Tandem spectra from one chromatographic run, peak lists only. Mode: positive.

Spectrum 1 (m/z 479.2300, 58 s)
    251.1365/999
    395.1949/542
    86.0965/241
    425.2050/164
    378.1664/140
    154.0840/130
    138.0528/125
    443.2196/122
    264.0975/112
    236.1028/112

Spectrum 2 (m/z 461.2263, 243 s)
    335.2190/999
    148.9976/586
    461.2275/282
    317.2079/94

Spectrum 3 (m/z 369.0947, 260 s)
    369.0951/999
    83.0492/105
    93.0704/62
    288.0324/59
    104.9635/54
    191.8949/53
    266.8486/52

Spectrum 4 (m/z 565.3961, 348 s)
    565.3977/999
    262.2528/618
    263.2574/609
    282.2785/267
    310.3089/112
    452.3150/80
    495.4153/66
    207.0519/66
    94.0648/52
    109.0295/51

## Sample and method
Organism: Zea mays, Bacillus subtilis
Mass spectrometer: Q-Exactive
Preparation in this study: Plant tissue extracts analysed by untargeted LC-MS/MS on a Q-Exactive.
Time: time point T4
Material: seed
Data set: Corn Time Laps II
